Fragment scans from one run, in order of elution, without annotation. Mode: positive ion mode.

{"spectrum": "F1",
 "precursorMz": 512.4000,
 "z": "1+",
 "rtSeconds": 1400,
 "mz_values": [104.1266, 105.0288, 106.1147, 183.9672, 226.1326, 270.1701, 298.2478, 316.3296, 330.2114, 372.3123, 373.3382, 452.2810, 456.3390, 466.3796, 476.3314, 493.3884, 494.3661, 495.3593],
 "intensity_values": [27, 47, 14, 12, 12, 21, 11, 18, 10, 12, 11, 15, 17, 10, 12, 22, 97, 100]}

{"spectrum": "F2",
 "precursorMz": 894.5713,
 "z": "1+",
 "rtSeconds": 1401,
 "mz_values": [165.0545, 184.0729, 219.1024, 219.1731, 221.1167, 267.1226, 323.1881, 415.1736, 431.1685, 471.2383, 487.2300, 527.2998, 543.2961, 579.2203, 599.3561, 635.2887, 691.3477, 747.4063],
 "intensity_values": [31, 36, 8, 23, 27, 31, 9, 55, 100, 28, 61, 33, 60, 64, 15, 25, 30, 15]}

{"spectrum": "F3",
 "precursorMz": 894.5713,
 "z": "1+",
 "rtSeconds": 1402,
 "mz_values": [527.3421, 543.3224, 597.2415, 599.3963, 635.2368, 652.6572, 653.3350, 691.3832, 708.7803, 709.3810, 710.0040, 747.4466, 765.3759, 766.0889, 803.5084, 821.3834, 859.5996, 876.6790],
 "intensity_values": [3, 6, 11, 3, 4, 4, 49, 15, 13, 100, 4, 28, 83, 3, 9, 8, 7, 3]}

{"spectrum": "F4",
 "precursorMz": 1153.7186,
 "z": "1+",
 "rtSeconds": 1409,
 "mz_values": [272.2748, 520.5879, 538.7622, 682.5983, 700.6767, 778.6610, 795.2966, 826.7155, 844.7985, 845.6688, 862.6848, 872.2533, 1020.5384, 1050.7034, 1117.9006, 1118.8835, 1135.7142, 1141.9412],
 "intensity_values": [6, 20, 6, 34, 26, 5, 10, 5, 19, 7, 18, 7, 8, 6, 5, 6, 100, 5]}

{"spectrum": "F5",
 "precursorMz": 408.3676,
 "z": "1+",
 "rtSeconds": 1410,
 "mz_values": [166.1509, 184.1237, 238.9868, 240.1063, 292.2117, 330.1770, 334.2840, 347.1961, 348.1471, 351.1729, 352.1177, 353.1874, 362.2646, 372.3533, 373.4517, 380.3362, 390.2354, 391.3114],
 "intensity_values": [6, 4, 4, 6, 5, 6, 6, 5, 25, 13, 60, 9, 3, 3, 3, 3, 41, 100]}

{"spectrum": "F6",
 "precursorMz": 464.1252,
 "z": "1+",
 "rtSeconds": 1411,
 "mz_values": [124.9998, 177.0909, 184.0729, 193.0837, 212.8473, 278.8464, 291.1123, 292.1184, 292.3004, 316.1182, 330.1705, 347.1759, 348.1797, 351.1360, 352.1393, 377.3224, 407.1976, 408.2005],
 "intensity_values": [4, 100, 7, 3, 2, 2, 5, 8, 7, 3, 6, 3, 9, 2, 10, 2, 6, 36]}

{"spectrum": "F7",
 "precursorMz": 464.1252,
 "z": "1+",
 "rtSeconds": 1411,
 "mz_values": [177.0575, 310.3233, 404.3259, 407.2119, 408.1993, 445.3843, 446.3280, 447.2707],
 "intensity_values": [28, 2, 3, 36, 100, 10, 23, 3]}

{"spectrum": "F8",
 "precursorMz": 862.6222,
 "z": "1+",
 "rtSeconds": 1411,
 "mz_values": [102.0552, 102.9987, 141.1456, 151.1711, 157.1203, 184.0729, 218.2629, 238.7296, 264.2686, 265.2714, 270.1864, 380.3832, 432.9614, 445.9422, 505.3683, 715.6469, 747.8911, 856.9474],
 "intensity_values": [5, 5, 6, 5, 5, 100, 6, 5, 27, 14, 6, 5, 5, 6, 6, 5, 6, 6]}

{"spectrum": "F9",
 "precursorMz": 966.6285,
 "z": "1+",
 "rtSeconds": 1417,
 "mz_values": [592.2961, 725.5193, 763.4532, 770.5430, 781.5698, 819.6473, 837.5663, 847.4889, 875.7134, 893.5098, 906.7661, 913.6522, 920.7040, 930.7875, 931.5881, 936.5787, 948.6248, 949.6566],
 "intensity_values": [20, 13, 12, 14, 18, 42, 100, 10, 60, 48, 9, 11, 9, 12, 37, 11, 98, 35]}

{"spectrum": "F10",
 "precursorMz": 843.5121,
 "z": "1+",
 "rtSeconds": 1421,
 "mz_values": [93.0698, 95.0854, 120.9660, 131.0858, 176.9922, 184.0731, 185.0767, 195.0027, 283.0188, 339.2889, 361.2702, 385.2732, 407.2551, 425.2649, 441.2360, 459.2471, 487.2209, 505.2318],
 "intensity_values": [3, 3, 56, 2, 3, 79, 4, 10, 4, 100, 11, 64, 97, 4, 3, 42, 8, 93]}

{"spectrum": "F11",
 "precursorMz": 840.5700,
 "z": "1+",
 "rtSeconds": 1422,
 "mz_values": [184.0079, 457.2372, 505.3420, 508.3856, 641.5372, 653.5799, 654.5713, 655.5752, 699.5689, 781.5953, 804.5421, 805.5485, 821.8551, 822.6006, 823.5742],
 "intensity_values": [10, 3, 4, 2, 3, 4, 5, 100, 7, 2, 10, 3, 5, 72, 9]}

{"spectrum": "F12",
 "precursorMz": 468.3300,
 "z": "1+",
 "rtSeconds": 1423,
 "mz_values": [294.3150, 295.3185, 296.3217, 312.3258, 313.3288, 314.3320, 316.2310, 352.2098, 393.2961, 394.2973, 450.3243, 468.3356],
 "intensity_values": [55, 34, 100, 16, 12, 39, 2, 2, 2, 12, 16, 10]}

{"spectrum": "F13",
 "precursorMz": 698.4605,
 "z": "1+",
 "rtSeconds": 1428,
 "mz_values": [184.0120, 264.2729, 266.3057, 284.2521, 506.5576, 518.4969, 520.5135, 536.5215, 564.4852, 569.3046, 600.5183, 607.3679, 625.3691, 638.4849, 663.4727, 668.5474, 680.6717, 681.4675],
 "intensity_values": [5, 3, 11, 31, 3, 47, 3, 19, 5, 8, 4, 14, 100, 3, 13, 4, 26, 51]}

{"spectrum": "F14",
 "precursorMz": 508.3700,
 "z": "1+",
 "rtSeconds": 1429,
 "mz_values": [104.0818, 124.9523, 180.9787, 184.0273, 240.0483, 254.2259, 255.1903, 256.2001, 270.2448, 272.2221, 288.2510, 367.2784, 449.3021, 452.3679, 480.4078, 489.4163, 490.4342, 491.3910],
 "intensity_values": [5, 2, 7, 6, 14, 100, 2, 2, 10, 5, 21, 6, 2, 12, 35, 4, 27, 11]}

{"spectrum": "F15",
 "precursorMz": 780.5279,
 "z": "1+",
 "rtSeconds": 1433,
 "mz_values": [183.9803, 339.3085, 340.3198, 361.3095, 392.2547, 420.4199, 509.5117, 542.3248, 595.5583, 639.5266, 673.3068, 674.5099, 682.4934, 721.5559, 724.5474, 744.5920, 762.5188, 763.4611],
 "intensity_values": [41, 11, 7, 9, 9, 6, 7, 19, 14, 19, 12, 33, 6, 7, 6, 15, 100, 28]}

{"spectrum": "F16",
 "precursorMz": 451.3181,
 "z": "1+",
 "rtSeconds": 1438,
 "mz_values": [233.1348, 270.2654, 339.1819, 351.2183, 368.2005, 369.2278, 381.2291, 394.3181, 395.2656, 404.4321, 413.3179, 414.3435, 415.3369, 421.3313, 423.3260, 432.4422, 433.3595, 434.3716],
 "intensity_values": [12, 7, 7, 65, 8, 19, 45, 20, 44, 8, 14, 9, 100, 11, 13, 18, 56, 7]}

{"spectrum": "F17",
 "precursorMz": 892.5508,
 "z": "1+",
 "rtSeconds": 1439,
 "mz_values": [111.0522, 133.0861, 163.0386, 184.0730, 219.1013, 239.7709, 257.2811, 259.1692, 260.1706, 267.1228, 290.2579, 307.9605, 341.8868, 415.1692, 429.1905, 471.2426, 485.2492, 601.8409],
 "intensity_values": [5, 6, 21, 100, 90, 5, 5, 42, 6, 8, 5, 6, 5, 6, 15, 8, 9, 5]}

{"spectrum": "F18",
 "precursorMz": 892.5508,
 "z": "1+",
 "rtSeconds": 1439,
 "mz_values": [489.2009, 527.3033, 541.3646, 545.2802, 583.3865, 597.4268, 601.3070, 651.2534, 689.4031, 707.4168, 745.4550, 763.4008, 801.5117, 819.4005, 832.7578, 857.5671, 874.6107, 875.6111],
 "intensity_values": [10, 19, 10, 53, 8, 7, 16, 16, 10, 48, 59, 100, 47, 33, 14, 34, 18, 19]}

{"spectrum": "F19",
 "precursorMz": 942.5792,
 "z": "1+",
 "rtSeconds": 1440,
 "mz_values": [562.7407, 595.3059, 603.4290, 604.3106, 623.6248, 801.6055, 804.7195, 826.7577, 862.8832, 872.6384, 882.5912, 886.4349, 896.4351, 898.4929, 906.5802, 907.4783, 924.6316, 925.6781],
 "intensity_values": [8, 4, 6, 7, 14, 7, 6, 5, 5, 4, 11, 8, 5, 8, 20, 10, 100, 17]}

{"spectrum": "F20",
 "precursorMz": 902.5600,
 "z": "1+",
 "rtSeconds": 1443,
 "mz_values": [184.0286, 510.4784, 603.6501, 634.2936, 642.6398, 685.4169, 690.5359, 717.5945, 723.2778, 788.6334, 846.6682, 850.7810, 858.8357, 866.6541, 867.6537, 884.6162, 885.6461, 893.9661],
 "intensity_values": [4, 4, 8, 3, 7, 7, 7, 5, 5, 3, 4, 4, 5, 17, 4, 100, 10, 4]}

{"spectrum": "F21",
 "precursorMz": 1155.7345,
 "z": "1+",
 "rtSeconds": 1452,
 "mz_values": [360.1840, 522.6429, 540.6065, 614.2793, 702.6647, 864.5526, 869.4885, 894.7265, 993.5849, 997.1901, 1095.7860, 1099.6636, 1107.9603, 1119.6350, 1120.7443, 1137.1267, 1137.8934, 1138.7515],
 "intensity_values": [7, 21, 100, 7, 50, 26, 11, 9, 8, 7, 7, 14, 7, 19, 14, 11, 72, 53]}

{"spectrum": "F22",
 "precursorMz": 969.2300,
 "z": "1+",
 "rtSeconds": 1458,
 "mz_values": [339.9597, 340.9259, 594.2069, 595.1935, 612.1962, 613.1934, 952.0808],
 "intensity_values": [7, 3, 39, 100, 7, 16, 13]}

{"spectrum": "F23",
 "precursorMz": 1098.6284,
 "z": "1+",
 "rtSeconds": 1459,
 "mz_values": [265.1970, 289.1728, 493.2879, 549.3400, 573.4286, 609.3899, 741.4315, 759.4733, 777.4176, 793.5404, 833.4913, 857.4734, 909.5287, 965.5678, 983.6086, 1080.8909, 1081.6226],
 "intensity_values": [2, 13, 4, 34, 8, 2, 5, 3, 4, 8, 100, 38, 7, 4, 7, 3, 6]}

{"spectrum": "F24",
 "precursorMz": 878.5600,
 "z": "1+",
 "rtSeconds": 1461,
 "mz_values": [184.0866, 492.4242, 510.4193, 594.4847, 640.4519, 641.7236, 693.3823, 712.5122, 731.4907, 749.3577, 819.0667, 826.3766, 834.7244, 842.6727, 843.6193, 844.6905, 860.5784, 861.5745],
 "intensity_values": [13, 5, 25, 12, 9, 5, 12, 11, 7, 18, 7, 5, 7, 13, 13, 9, 100, 15]}

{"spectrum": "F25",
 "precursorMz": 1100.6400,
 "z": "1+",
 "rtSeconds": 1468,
 "mz_values": [289.0879, 290.1599, 549.4095, 550.3345, 551.3824, 574.3684, 575.3879, 794.5689, 833.5424, 834.4564, 835.5148, 858.5214, 859.4981, 911.6147, 967.5853, 985.6277, 1082.7133, 1083.6099],
 "intensity_values": [13, 6, 11, 22, 15, 9, 7, 6, 8, 52, 100, 22, 39, 9, 8, 14, 15, 12]}

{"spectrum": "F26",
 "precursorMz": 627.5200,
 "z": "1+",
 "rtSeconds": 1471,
 "mz_values": [171.0624, 185.0719, 201.1110, 203.1227, 204.1127, 269.1942, 270.1823, 271.2087, 313.2482, 314.2427, 339.2732, 340.2701, 341.2873, 343.2390, 344.2379, 370.2571, 394.3007, 627.5208],
 "intensity_values": [3, 2, 3, 5, 3, 7, 7, 3, 3, 3, 67, 100, 57, 2, 2, 3, 3, 4]}

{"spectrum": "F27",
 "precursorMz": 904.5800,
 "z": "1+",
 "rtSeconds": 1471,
 "mz_values": [184.0484, 286.9838, 287.9291, 510.5642, 536.4447, 599.6101, 644.6579, 646.7268, 686.5679, 719.5434, 844.7147, 850.6352, 868.5743, 869.7903, 874.3027, 875.5704, 886.5925, 887.5596],
 "intensity_values": [7, 15, 6, 4, 6, 6, 6, 4, 4, 5, 8, 5, 20, 4, 3, 11, 100, 23]}

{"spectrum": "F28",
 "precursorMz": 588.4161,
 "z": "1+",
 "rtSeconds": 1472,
 "mz_values": [132.0819, 299.3053, 313.2657, 392.2894, 425.3436, 441.3358, 532.2713, 544.5021, 552.2720, 553.3256, 570.3255, 571.3295],
 "intensity_values": [100, 3, 3, 4, 5, 2, 14, 3, 3, 7, 21, 36]}

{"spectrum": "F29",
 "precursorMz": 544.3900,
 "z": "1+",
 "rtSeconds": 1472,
 "mz_values": [183.9643, 288.3026, 316.2714, 383.2326, 401.2513, 446.1774, 457.2970, 485.3330, 487.1460, 488.2321, 497.3022, 498.4174, 508.4304, 509.2975, 512.3356, 525.6402, 526.3658, 527.3827],
 "intensity_values": [30, 12, 9, 15, 11, 21, 13, 15, 16, 80, 13, 8, 9, 24, 9, 23, 100, 52]}

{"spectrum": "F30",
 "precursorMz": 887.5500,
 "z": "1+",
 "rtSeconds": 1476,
 "mz_values": [369.2514, 370.3273, 625.5528, 626.5672, 627.5576, 851.6711, 869.6400],
 "intensity_values": [3, 3, 17, 27, 100, 3, 24]}

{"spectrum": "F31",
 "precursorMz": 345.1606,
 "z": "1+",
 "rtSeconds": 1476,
 "mz_values": [288.2739, 289.1122, 298.2491, 299.2458, 326.2831, 327.2513],
 "intensity_values": [12, 14, 100, 32, 5, 3]}

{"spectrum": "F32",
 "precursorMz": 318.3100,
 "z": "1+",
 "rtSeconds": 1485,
 "mz_values": [75.0596, 76.1043, 89.1048, 93.0370, 94.0576, 107.0164, 108.1100, 119.0510, 226.2703, 240.2032, 248.2427, 256.2657, 262.1483, 283.2694, 300.2389, 301.0748],
 "intensity_values": [33, 4, 3, 100, 18, 15, 4, 7, 4, 3, 4, 3, 4, 6, 92, 3]}

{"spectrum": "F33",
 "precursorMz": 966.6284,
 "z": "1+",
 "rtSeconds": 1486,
 "mz_values": [259.0632, 527.3221, 583.4593, 637.4821, 639.4625, 747.4698, 763.4734, 785.4796, 803.4486, 819.5616, 841.5683, 859.5074, 875.6531, 897.6088, 903.7504, 915.6127, 931.6763, 948.6902],
 "intensity_values": [29, 8, 9, 15, 28, 19, 8, 53, 50, 23, 100, 33, 22, 99, 9, 18, 57, 16]}

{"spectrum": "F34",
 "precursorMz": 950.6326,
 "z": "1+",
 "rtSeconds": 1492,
 "mz_values": [363.2348, 385.3594, 417.4152, 475.4291, 476.3801, 690.5787, 709.3775, 765.5821, 803.4587, 807.5461, 821.5476, 859.5433, 888.0425, 890.7643, 914.6289, 915.7203, 932.6191, 933.6903],
 "intensity_values": [13, 8, 8, 14, 15, 30, 9, 19, 12, 16, 33, 13, 9, 16, 14, 28, 77, 100]}

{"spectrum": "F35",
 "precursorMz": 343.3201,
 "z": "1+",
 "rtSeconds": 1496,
 "mz_values": [97.1142, 101.0773, 147.0329, 148.9226, 156.8548, 160.0958, 203.1073, 205.1246, 259.1690, 273.1839, 287.1634, 297.2195, 308.0996, 325.2543],
 "intensity_values": [27, 20, 17, 22, 17, 20, 45, 51, 100, 28, 35, 32, 20, 19]}

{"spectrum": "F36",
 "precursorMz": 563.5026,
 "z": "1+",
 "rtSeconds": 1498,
 "mz_values": [123.0383, 135.0289, 149.0570, 151.0540, 225.1508, 233.1961, 239.1839, 251.2013, 265.1927, 307.2093, 321.2480, 339.2503, 419.3008, 475.2307, 489.4539, 507.3083, 545.4072, 563.4971],
 "intensity_values": [5, 7, 6, 6, 10, 10, 33, 54, 22, 11, 6, 6, 5, 8, 16, 16, 11, 100]}

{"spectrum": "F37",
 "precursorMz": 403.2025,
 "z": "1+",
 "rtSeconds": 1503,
 "mz_values": [291.0933, 347.1245, 347.7359, 384.3367, 385.3083],
 "intensity_values": [3, 100, 5, 12, 10]}

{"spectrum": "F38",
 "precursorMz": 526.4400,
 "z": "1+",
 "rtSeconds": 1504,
 "mz_values": [195.1381, 196.1415, 270.2793, 271.2827, 272.2861, 281.1749, 282.1783, 342.2275, 343.2314, 507.4244, 508.4270, 526.4379],
 "intensity_values": [16, 10, 28, 35, 3, 5, 5, 2, 3, 63, 14, 100]}

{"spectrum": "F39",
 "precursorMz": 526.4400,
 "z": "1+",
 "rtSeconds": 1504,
 "mz_values": [195.1581, 196.1626, 270.3241, 271.3194, 281.1994, 282.2135, 507.5248, 508.4993, 526.4387],
 "intensity_values": [3, 2, 16, 21, 3, 3, 100, 20, 50]}

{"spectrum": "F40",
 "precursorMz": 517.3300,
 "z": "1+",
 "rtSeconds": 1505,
 "mz_values": [347.1405, 348.1437, 349.1461, 403.2027, 404.2063, 405.2090, 443.2648, 459.2642, 460.2686, 461.2721, 517.3351],
 "intensity_values": [8, 21, 18, 19, 85, 100, 2, 2, 19, 41, 5]}

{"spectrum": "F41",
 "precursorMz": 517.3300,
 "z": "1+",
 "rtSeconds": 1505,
 "mz_values": [403.2001, 404.2152, 405.2096, 459.3196, 460.2879, 461.2213, 461.8388],
 "intensity_values": [2, 7, 3, 14, 100, 50, 3]}

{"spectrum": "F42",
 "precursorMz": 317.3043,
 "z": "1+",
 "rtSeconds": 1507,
 "mz_values": [75.0668, 93.0601, 106.1437, 107.0272, 141.1037, 155.1395, 240.2833, 261.1506, 297.3506, 298.3128, 299.2997],
 "intensity_values": [27, 81, 5, 3, 3, 3, 3, 13, 11, 17, 100]}

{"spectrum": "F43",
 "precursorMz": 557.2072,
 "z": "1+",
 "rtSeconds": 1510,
 "mz_values": [183.1044, 297.1688, 339.9698, 501.3809, 538.5204, 540.1071],
 "intensity_values": [14, 4, 11, 4, 3, 100]}

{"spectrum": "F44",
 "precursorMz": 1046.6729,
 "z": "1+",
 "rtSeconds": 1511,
 "mz_values": [268.3212, 286.3538, 298.2897, 325.3984, 327.3018, 736.6878, 761.1729, 799.6421, 802.4776, 843.4431, 899.4896, 965.4486, 979.1191, 1000.8346, 1003.7768, 1010.7454, 1028.5613, 1029.8522],
 "intensity_values": [25, 100, 27, 16, 23, 13, 16, 13, 13, 18, 14, 12, 34, 25, 14, 22, 45, 30]}

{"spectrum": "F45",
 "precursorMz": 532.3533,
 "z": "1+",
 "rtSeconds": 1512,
 "mz_values": [291.1673, 391.2690, 410.3091, 411.3080, 418.2828, 419.2270, 420.2191, 473.3824, 474.3252, 475.3029, 476.2787, 477.2704, 486.2895, 496.2405, 497.3391, 513.4732, 514.3794, 515.3401],
 "intensity_values": [3, 3, 5, 5, 3, 5, 7, 4, 15, 34, 100, 5, 3, 3, 6, 5, 18, 16]}

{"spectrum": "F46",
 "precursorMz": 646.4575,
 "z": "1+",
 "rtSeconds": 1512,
 "mz_values": [132.0355, 184.0515, 341.2278, 405.3528, 424.2675, 437.3517, 505.4193, 515.4220, 566.1215, 572.5556, 573.4769, 590.3120, 591.2535, 611.3692, 618.2529, 627.4793, 628.4332, 629.5206],
 "intensity_values": [100, 21, 11, 9, 11, 19, 10, 10, 12, 9, 11, 47, 12, 35, 10, 20, 100, 71]}

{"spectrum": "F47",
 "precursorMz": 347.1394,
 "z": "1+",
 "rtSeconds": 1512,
 "mz_values": [197.0360, 215.0467, 291.0780, 347.1403],
 "intensity_values": [21, 5, 100, 44]}

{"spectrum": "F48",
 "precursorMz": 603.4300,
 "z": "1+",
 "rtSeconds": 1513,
 "mz_values": [163.0697, 164.1750, 239.1884, 240.1851, 265.2394, 272.2736, 289.2146, 290.3044, 313.2445, 314.2677, 328.2884, 345.2516, 346.2667, 347.1963, 528.5595, 529.5699, 547.5218, 585.6595],
 "intensity_values": [16, 12, 21, 21, 30, 20, 20, 15, 18, 14, 13, 58, 100, 26, 14, 21, 14, 16]}

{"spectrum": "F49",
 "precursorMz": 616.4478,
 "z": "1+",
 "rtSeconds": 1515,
 "mz_values": [327.2286, 328.2342, 329.2800, 330.3370, 341.3518, 342.3466, 343.2413, 453.4933, 481.3149, 515.3516, 529.3434, 560.4052, 573.4106, 580.7854, 581.4899, 598.3734, 599.3861, 607.5898],
 "intensity_values": [20, 37, 29, 19, 9, 11, 8, 12, 13, 15, 8, 18, 14, 13, 17, 100, 43, 36]}

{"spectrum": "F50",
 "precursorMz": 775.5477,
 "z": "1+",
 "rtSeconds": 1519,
 "mz_values": [164.9187, 184.0730, 185.0768, 195.1378, 268.2993, 269.3043, 281.1745, 286.3106, 287.3127, 299.1895, 339.2888, 394.9022, 420.8981, 452.7824, 493.1399, 587.5056, 592.6013, 756.0199],
 "intensity_values": [3, 100, 13, 19, 11, 7, 13, 7, 4, 3, 21, 3, 3, 3, 3, 3, 3, 2]}

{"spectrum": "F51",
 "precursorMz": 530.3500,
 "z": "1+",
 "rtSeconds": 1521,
 "mz_values": [122.0713, 123.0745, 211.0530, 267.1133, 268.1172, 270.2765, 271.2836, 355.9333, 361.1549, 362.1594, 408.2943, 409.2953, 417.2183, 418.2219, 456.2784, 473.2824, 474.2847, 530.3499],
 "intensity_values": [100, 19, 7, 7, 5, 6, 5, 4, 4, 7, 5, 18, 22, 68, 6, 10, 63, 14]}

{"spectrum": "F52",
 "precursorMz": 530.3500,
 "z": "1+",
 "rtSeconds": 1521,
 "mz_values": [121.9741, 267.1530, 270.2289, 271.2432, 389.2700, 408.2741, 409.3037, 417.2703, 418.2349, 456.2350, 457.2488, 473.2838, 474.2913, 475.2454, 511.4337, 512.4564, 513.3307],
 "intensity_values": [7, 3, 5, 3, 5, 16, 24, 5, 5, 5, 3, 70, 100, 8, 6, 16, 93]}

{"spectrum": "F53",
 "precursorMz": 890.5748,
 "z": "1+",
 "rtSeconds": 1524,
 "mz_values": [548.6489, 551.3439, 566.5010, 599.5679, 628.7787, 630.6668, 631.6746, 705.5691, 749.5964, 761.4641, 799.4935, 817.4343, 834.4902, 854.5771, 855.5948, 861.7012, 872.6258, 873.5921],
 "intensity_values": [6, 4, 5, 3, 3, 12, 5, 11, 3, 6, 3, 4, 6, 14, 8, 4, 100, 8]}

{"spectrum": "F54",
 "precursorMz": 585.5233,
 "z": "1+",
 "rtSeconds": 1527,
 "mz_values": [131.0169, 157.0451, 171.0762, 185.0913, 201.0910, 203.1154, 225.1736, 263.2200, 269.1896, 271.1978, 281.2069, 287.1901, 297.1280, 298.1743, 299.2712, 353.2796, 529.3050, 567.4462],
 "intensity_values": [7, 9, 10, 8, 7, 29, 10, 7, 100, 17, 27, 23, 21, 24, 19, 13, 14, 10]}

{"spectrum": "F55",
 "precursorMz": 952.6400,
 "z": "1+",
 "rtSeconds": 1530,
 "mz_values": [692.5551, 710.4340, 711.3478, 749.4261, 766.4261, 767.3896, 787.4861, 805.5780, 822.4851, 823.5047, 843.5641, 861.5772, 879.5565, 899.6714, 916.6979, 917.6719, 934.6489, 935.6686],
 "intensity_values": [9, 14, 45, 20, 24, 100, 8, 30, 24, 91, 15, 15, 17, 16, 7, 36, 26, 8]}

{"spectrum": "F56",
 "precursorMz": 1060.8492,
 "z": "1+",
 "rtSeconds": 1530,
 "mz_values": [268.2212, 286.2383, 339.2299, 722.5273, 1042.7975],
 "intensity_values": [33, 100, 38, 8, 6]}

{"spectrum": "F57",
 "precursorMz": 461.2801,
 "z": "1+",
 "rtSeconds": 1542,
 "mz_values": [331.1425, 387.2025, 405.2079, 405.8363, 425.2835, 443.2594],
 "intensity_values": [3, 25, 100, 5, 2, 21]}

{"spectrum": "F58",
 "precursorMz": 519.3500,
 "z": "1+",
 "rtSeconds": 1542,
 "mz_values": [255.1144, 331.1454, 332.1489, 333.1513, 387.2078, 388.2114, 389.2143, 405.2190, 406.2217, 407.2246, 443.2694, 444.2736, 445.2770, 461.2812, 462.2847, 463.2878, 501.3416, 519.3526],
 "intensity_values": [3, 9, 22, 14, 27, 100, 93, 7, 30, 34, 9, 47, 70, 4, 37, 56, 4, 28]}

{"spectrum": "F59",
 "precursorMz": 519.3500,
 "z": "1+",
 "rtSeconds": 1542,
 "mz_values": [388.2534, 406.2659, 443.3302, 444.3363, 445.3182, 461.4073, 462.3252, 463.2502, 500.3497, 501.3490],
 "intensity_values": [3, 5, 2, 14, 4, 16, 100, 29, 8, 3]}

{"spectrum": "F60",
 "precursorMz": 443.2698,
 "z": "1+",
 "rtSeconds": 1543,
 "mz_values": [275.0824, 298.3103, 331.1455, 386.1961, 387.2080, 443.2698],
 "intensity_values": [3, 6, 21, 2, 80, 100]}

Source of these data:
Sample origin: Homo sapiens
Mass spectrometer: LTQ Orbitrap Velos
Study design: Lipidomics of human 2B4 cells mock-infected or infected with icSARS-CoV or the icSARS-CoV delta ORF6 mutant at MOI 5. Cells were harvested over a time course from 0 to 72 h post-infection, with replicates per group.
Preparation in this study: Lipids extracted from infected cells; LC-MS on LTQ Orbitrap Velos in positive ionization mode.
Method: lipidomics, positive ionization, LTQ Orbitrap Velos
Material: cells
Dose: MOI 5
Treatment: mock infection
Strain: 2B4
Time: 72 h post-infection
Study: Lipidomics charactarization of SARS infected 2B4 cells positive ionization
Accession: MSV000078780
